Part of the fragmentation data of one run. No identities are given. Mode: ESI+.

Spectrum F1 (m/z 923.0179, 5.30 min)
MZ <- c(923.014, 790.990, 789.991, 678.973, 677.976, 565.963, 453.948, 321.927, 250.911, 247.933)
rel_int <- c(100, 8, 52, 7, 32, 22, 8, 14, 8, 14)

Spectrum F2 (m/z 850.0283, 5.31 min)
MZ <- c(809.996, 809.003, 807.999, 807.912, 676.989, 675.977, 431.941, 319.931, 248.914, 154.945)
rel_int <- c(7, 17, 100, 5, 4, 8, 4, 4, 5, 5)

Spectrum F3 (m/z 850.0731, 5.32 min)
MZ <- c(823.792, 809.011, 808.956, 808.913, 808.000, 675.980, 563.966, 299.933, 245.937, 210.920)
rel_int <- c(6, 26, 6, 5, 100, 11, 10, 4, 7, 6)

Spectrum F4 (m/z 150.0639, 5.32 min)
MZ <- c(150.065, 122.040, 106.033, 105.057, 105.032, 105.016, 95.085)
rel_int <- c(80, 18, 15, 11, 100, 20, 14)

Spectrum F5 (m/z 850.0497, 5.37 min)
MZ <- c(850.044, 808.999, 808.003, 693.981, 675.975, 563.966, 543.961, 329.985, 319.933, 245.938)
rel_int <- c(27, 28, 100, 6, 13, 5, 5, 5, 5, 7)

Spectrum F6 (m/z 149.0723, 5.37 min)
MZ <- c(131.926, 127.989, 113.117, 105.034, 95.047)
rel_int <- c(12, 21, 26, 100, 13)

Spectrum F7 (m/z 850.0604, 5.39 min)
MZ <- c(850.054, 810.000, 808.999, 808.000, 655.966, 431.947, 317.918, 299.930, 297.938, 245.934)
rel_int <- c(36, 8, 15, 100, 10, 6, 6, 8, 6, 7)

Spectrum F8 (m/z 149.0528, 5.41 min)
MZ <- c(121.025, 114.094, 107.048, 105.035)
rel_int <- c(8, 9, 10, 100)

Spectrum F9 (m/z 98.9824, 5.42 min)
MZ <- c(98.983, 97.015, 96.008, 89.002, 87.006)
rel_int <- c(100, 8, 15, 4, 7)

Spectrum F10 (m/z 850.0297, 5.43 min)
MZ <- c(809.002, 807.999, 807.747, 675.983, 523.947, 339.939, 337.108, 319.934, 285.062, 247.941)
rel_int <- c(19, 100, 5, 11, 6, 6, 4, 5, 4, 5)

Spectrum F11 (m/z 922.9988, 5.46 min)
MZ <- c(790.992, 789.988, 678.976, 677.976, 565.961, 453.947, 433.943, 321.930, 319.936, 247.933)
rel_int <- c(18, 100, 15, 66, 36, 22, 14, 29, 17, 37)

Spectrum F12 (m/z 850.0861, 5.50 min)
MZ <- c(810.002, 809.000, 808.001, 807.918, 806.585, 675.969, 563.973, 543.956, 317.961, 309.972)
rel_int <- c(10, 13, 100, 5, 5, 7, 5, 4, 3, 3)

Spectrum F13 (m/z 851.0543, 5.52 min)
MZ <- c(851.055, 809.002, 808.001, 675.978, 666.879, 655.961, 498.815, 246.924, 245.935, 105.032)
rel_int <- c(10, 21, 100, 4, 4, 4, 4, 4, 4, 3)

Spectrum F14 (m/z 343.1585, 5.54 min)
MZ <- c(341.268, 341.164, 322.112, 296.091, 283.685, 282.816, 164.079, 163.076, 105.033, 97.063)
rel_int <- c(5, 8, 5, 4, 4, 4, 11, 100, 26, 4)

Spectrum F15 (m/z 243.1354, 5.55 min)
MZ <- c(243.135, 234.283, 233.962, 230.958, 225.137, 203.972, 197.186, 174.886, 99.095, 85.101)
rel_int <- c(100, 8, 10, 12, 14, 8, 10, 13, 9, 20)

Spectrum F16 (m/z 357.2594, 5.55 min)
MZ <- c(357.263, 355.288, 347.153, 345.381, 341.238, 339.220, 256.906, 163.074, 160.980, 147.065)
rel_int <- c(100, 10, 11, 5, 5, 4, 5, 38, 6, 5)

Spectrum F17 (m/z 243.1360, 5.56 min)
MZ <- c(243.135, 227.159, 215.025, 211.875, 183.178, 137.105, 133.975, 127.871, 99.122, 85.101)
rel_int <- c(100, 5, 4, 5, 5, 5, 7, 5, 10, 8)

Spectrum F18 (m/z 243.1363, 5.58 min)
MZ <- c(243.137, 237.046, 221.211, 186.010, 180.892, 169.092, 167.056, 163.004, 147.109, 85.101)
rel_int <- c(100, 15, 29, 17, 18, 13, 16, 13, 13, 51)

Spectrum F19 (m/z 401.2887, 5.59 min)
MZ <- c(401.285, 399.232, 259.151, 203.100, 186.083, 185.086, 163.076, 157.015, 139.002, 129.018)
rel_int <- c(100, 14, 29, 17, 14, 20, 13, 16, 24, 34)

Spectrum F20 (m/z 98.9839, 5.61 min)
MZ <- c(98.983, 97.011, 96.009)
rel_int <- c(100, 6, 18)

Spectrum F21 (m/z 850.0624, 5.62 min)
MZ <- c(810.003, 809.009, 807.998, 807.927, 807.870, 677.000, 675.990, 563.966, 359.941, 245.941)
rel_int <- c(5, 12, 100, 7, 5, 4, 5, 4, 5, 9)

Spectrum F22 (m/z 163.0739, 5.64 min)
MZ <- c(163.076, 161.114, 152.095, 137.969, 117.052, 116.001, 106.034, 105.034)
rel_int <- c(100, 8, 10, 5, 8, 6, 5, 43)

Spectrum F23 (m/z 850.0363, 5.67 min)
MZ <- c(809.013, 808.414, 808.000, 807.907, 807.829, 675.987, 317.942, 246.919, 245.931, 236.957)
rel_int <- c(10, 4, 100, 5, 5, 13, 4, 4, 5, 5)

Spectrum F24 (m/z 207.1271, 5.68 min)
MZ <- c(207.125, 204.055, 183.985, 166.103, 165.113, 163.112, 148.091, 143.998, 139.003, 83.061)
rel_int <- c(100, 22, 6, 10, 41, 9, 13, 6, 6, 13)

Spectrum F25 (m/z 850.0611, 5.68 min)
MZ <- c(810.005, 809.003, 807.999, 675.982, 507.840, 359.947, 339.936, 337.100, 319.948, 254.969)
rel_int <- c(4, 19, 100, 16, 5, 6, 4, 8, 4, 5)

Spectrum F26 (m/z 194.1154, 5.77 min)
MZ <- c(194.118, 190.966, 188.924, 171.950, 149.062, 137.147, 135.044, 116.961, 107.094, 95.084)
rel_int <- c(100, 8, 10, 8, 10, 7, 24, 8, 10, 9)

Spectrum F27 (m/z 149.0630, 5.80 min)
MZ <- c(149.060, 145.598, 106.035, 105.032, 78.310)
rel_int <- c(100, 2, 3, 23, 2)

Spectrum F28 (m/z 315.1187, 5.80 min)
MZ <- c(150.063, 149.060, 105.035)
rel_int <- c(16, 100, 10)

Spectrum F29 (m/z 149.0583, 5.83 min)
MZ <- c(149.058, 105.033, 95.048)
rel_int <- c(100, 22, 4)

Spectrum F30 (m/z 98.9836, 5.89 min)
MZ <- c(98.984, 89.000)
rel_int <- c(100, 10)

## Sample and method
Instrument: maXis
Run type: blank
Project: Danone fermentation study
MassIVE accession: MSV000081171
